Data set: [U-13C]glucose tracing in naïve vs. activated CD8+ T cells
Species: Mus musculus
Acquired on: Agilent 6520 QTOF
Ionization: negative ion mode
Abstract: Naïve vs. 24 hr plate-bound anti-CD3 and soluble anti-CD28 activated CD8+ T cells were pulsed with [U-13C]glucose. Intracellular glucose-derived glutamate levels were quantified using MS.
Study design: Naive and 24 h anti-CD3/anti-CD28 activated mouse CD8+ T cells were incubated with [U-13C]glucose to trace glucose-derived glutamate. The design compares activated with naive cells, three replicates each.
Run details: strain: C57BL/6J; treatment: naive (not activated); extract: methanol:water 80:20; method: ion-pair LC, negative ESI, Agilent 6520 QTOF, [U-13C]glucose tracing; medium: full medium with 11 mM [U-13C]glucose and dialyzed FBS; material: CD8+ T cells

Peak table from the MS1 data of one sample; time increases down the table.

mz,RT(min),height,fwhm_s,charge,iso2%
154.972,7.83,2.1e3,10,-,-
272.084,7.84,1.3e3,6,-,-
522.327,7.84,1.3e3,3,-,-
385.188,7.84,3.1e3,4,-,-
437.185,7.84,1.5e3,5,-,-
565.291,7.84,2.3e3,4,-,-
641.278,7.84,1.4e3,4,-,-
336.105,7.84,1.3e3,5,-,-
156.077,7.84,1.2e3,4,-,-
427.156,7.84,1.1e3,6,-,-
314.123,7.85,2.9e3,5,1,-
204.970,7.86,1.9e3,7,-,-
488.234,7.86,1.2e3,3,-,-
489.156,7.86,2.0e3,5,1,-
233.058,7.86,1.8e3,5,-,-
370.201,7.86,3.0e3,4,-,-
211.078,7.86,2.5e3,5,-,-
309.078,7.86,1.7e3,7,-,-
175.110,7.86,1.2e3,2,-,-
237.093,7.88,1.3e3,6,-,-
391.038,7.89,1.4e3,7,-,-
967.004,7.89,1.5e3,36,-,-
334.125,7.90,1.4e3,2,-,-
226.980,7.90,1.4e3,2,-,-
290.036,7.92,1.2e3,4,-,-
350.156,7.92,1.7e3,2,-,-
331.112,7.93,1.7e3,2,-,-
274.018,7.94,3.1e3,3,-,-
252.038,7.94,2.7e3,3,-,-
222.049,7.94,2.7e3,3,-,-
212.019,7.94,1.5e3,4,-,-
212.021,7.94,1.3e3,4,-,-
204.969,7.95,1.2e3,3,-,-
213.085,7.96,3.4e3,4,1,-
154.929,7.96,1.6e3,5,-,-
216.923,7.98,1.8e3,6,-,-
982.991,7.99,1.1e3,34,-,-
170.831,7.99,1.3e3,6,-,-
170.834,7.99,1.2e3,3,-,-
172.830,8.00,1.2e3,5,-,-
197.965,8.00,1.1e3,14,-,-
174.951,8.00,1.1e3,6,-,-
265.045,8.00,2.0e3,5,-,-
131.082,8.03,1.9e3,3,-,-
194.945,8.04,1.4e3,14,-,-
199.069,8.04,1.1e3,3,-,-
216.923,8.05,2.0e3,12,-,-
265.040,8.06,1.5e3,4,-,-
102.955,8.10,1.2e3,13,-,-
957.969,8.14,1.7e3,37,-,-
160.841,8.14,1.1e3,9,-,-
134.865,8.15,1.4e3,18,-,-
194.945,8.16,1.5e3,7,-,-
655.107,8.20,2.4e3,3,1,40
615.152,8.20,2.6e3,3,1,29
629.133,8.21,2.6e3,4,1,-
709.109,8.21,1.7e3,3,1,47
368.059,8.22,1.5e3,3,-,-
482.101,8.23,2.4e3,2,1,26
469.044,8.24,2.2e3,3,1,24
191.019,8.24,2.2e3,6,-,-
545.033,8.25,2.9e3,3,-,-
429.085,8.25,2.0e3,3,1,-
873.150,8.25,1.5e3,2,1,45
567.018,8.26,1.7e3,5,-,-
336.989,8.26,1.1e3,1,-,-
358.974,8.27,2.3e3,3,-,-
120.013,8.27,2.2e3,3,-,-
216.922,8.31,1.4e3,19,-,-
98.960,8.31,1.1e3,20,-,-
194.944,8.33,1.1e3,8,-,-
132.996,8.40,1.1e3,43,-,-
226.979,8.48,2.5e3,37,-,-
102.955,8.52,1.4e3,18,-,-
544.067,8.55,1.2e3,8,-,-
132.867,8.55,1.6e3,19,-,-
541.056,8.55,1.3e3,7,-,-
545.069,8.55,2.2e3,7,1,-
162.838,8.56,3.4e3,6,-,-
160.841,8.56,3.4e3,10,-,-
146.938,8.56,1.6e3,9,-,-
542.060,8.56,1.5e3,3,-,-
540.053,8.57,1.9e3,8,-,-
180.974,8.58,1.1e3,14,-,-
136.897,8.59,2.8e3,2,-,-
150.930,8.59,1.2e3,3,-,-
200.887,8.59,1.1e3,3,-,-
332.826,8.59,1.7e3,3,-,-
260.916,8.59,1.6e3,4,-,-
154.901,8.59,1.6e3,3,-,-
346.828,8.60,1.3e3,2,-,-
194.924,8.60,3.6e3,4,-,-
198.893,8.60,2.3e3,4,-,-
344.845,8.60,2.1e3,2,-,-
488.784,8.60,1.9e3,3,-,-
138.893,8.60,1.7e3,2,-,-
330.829,8.61,1.9e3,2,-,-
492.776,8.61,1.2e3,2,-,-
104.929,8.61,2.5e3,4,-,-
486.787,8.62,1.7e3,3,1,-
328.830,8.62,1.9e3,4,-,-
484.790,8.63,1.9e3,3,-,-
404.845,8.63,1.4e3,3,-,-
258.915,8.63,3.0e3,4,-,-
182.896,8.63,1.8e3,16,-,-
406.845,8.63,1.4e3,2,-,-
248.887,8.64,3.0e3,7,-,-
188.933,8.64,1.5e3,7,-,-
250.884,8.64,1.1e3,7,-,-
136.908,8.64,3.2e3,14,-,-
326.901,8.64,1.8e3,4,-,-
326.831,8.64,1.8e3,3,-,-
138.906,8.64,1.2e3,5,-,-
450.839,8.65,1.8e3,7,-,-
310.873,8.65,1.6e3,8,1,49
294.879,8.66,3.0e3,6,1,59
126.880,8.66,2.4e3,8,-,-
170.869,8.66,3.1e3,12,-,-
310.876,8.66,1.5e3,4,-,-
452.838,8.66,1.4e3,3,-,-
982.990,8.67,1.6e3,25,-,-
208.960,8.67,1.4e3,6,-,-
294.950,8.67,1.1e3,5,-,-
172.867,8.67,2.0e3,8,-,-
262.927,8.67,1.5e3,4,-,-
422.879,8.67,1.2e3,2,-,-
150.943,8.67,1.1e3,2,-,-
372.896,8.68,1.8e3,4,-,-
340.945,8.68,1.8e3,4,-,-
418.889,8.68,2.4e3,5,1,67
164.943,8.68,2.1e3,6,-,-
128.878,8.68,1.6e3,9,-,-
386.939,8.68,1.6e3,4,-,-
354.891,8.68,1.6e3,7,-,-
322.942,8.68,1.2e3,4,-,-
278.922,8.69,1.4e3,4,-,-
148.948,8.69,2.8e3,5,1,55
164.836,8.69,1.5e3,5,-,-
210.949,8.70,2.1e3,6,1,-
238.858,8.72,3.6e3,14,-,-
240.854,8.72,2.8e3,10,-,-
170.832,8.77,2.0e3,12,-,-
226.976,8.77,1.7e3,14,-,-
134.869,8.78,1.3e3,11,-,-
258.915,8.79,2.2e3,17,-,-
192.931,8.80,1.4e3,8,-,-
316.873,8.81,2.0e3,16,-,-
172.830,8.82,1.7e3,11,-,-
168.836,8.82,1.3e3,11,-,-
264.880,8.84,1.2e3,12,-,-
246.856,8.86,1.2e3,9,-,-
552.974,8.88,1.3e3,5,-,-
226.981,8.88,1.5e3,4,-,-
335.861,8.92,1.6e3,4,-,-
145.941,8.93,3.0e3,4,-,-
164.953,8.94,1.7e3,10,-,-
319.888,8.97,1.1e3,2,-,-
172.866,8.99,1.6e3,5,-,-
226.922,9.00,3.1e3,14,-,-
170.870,9.00,2.0e3,13,-,-
164.836,9.00,1.2e3,18,-,-
310.874,9.00,2.8e3,5,-,-
502.859,9.00,1.7e3,5,-,-
440.880,9.00,1.1e3,2,-,-
372.900,9.00,2.4e3,8,-,-
450.844,9.00,2.3e3,8,-,-
248.895,9.00,2.2e3,6,-,-
294.886,9.00,2.0e3,3,-,-
310.923,9.00,1.4e3,3,-,-
564.829,9.00,1.2e3,4,-,-
294.890,9.01,1.6e3,4,-,-
126.880,9.01,1.8e3,9,-,-
130.966,9.02,2.9e3,7,-,-
166.924,9.02,1.4e3,11,-,-
178.948,9.02,1.2e3,4,-,-
128.878,9.03,1.2e3,8,-,-
176.959,9.03,1.1e3,3,-,-
180.905,9.04,2.1e3,17,-,-
208.917,9.04,1.6e3,8,-,-
326.847,9.05,1.2e3,10,-,-
172.867,9.05,1.2e3,4,-,-
388.873,9.05,1.1e3,13,-,-
294.886,9.06,1.6e3,2,-,-
957.970,9.06,1.4e3,50,-,-
154.973,9.07,1.5e3,11,-,-
310.928,9.07,1.3e3,4,-,-
240.907,9.07,1.8e3,4,-,-
248.898,9.09,1.8e3,8,-,-
208.917,9.10,1.3e3,8,-,-
240.909,9.15,2.0e3,23,-,-
226.974,9.15,1.6e3,12,-,-
258.916,9.15,1.3e3,19,-,-
625.185,9.18,2.1e3,3,1,-
164.934,9.18,2.5e3,5,-,-
238.860,9.23,1.6e3,23,-,-
248.902,9.24,1.5e3,2,-,-
180.904,9.26,1.5e3,14,-,-
164.938,9.26,2.1e3,2,-,-
204.969,9.29,1.6e3,39,-,-
116.928,9.29,1.3e3,70,-,-
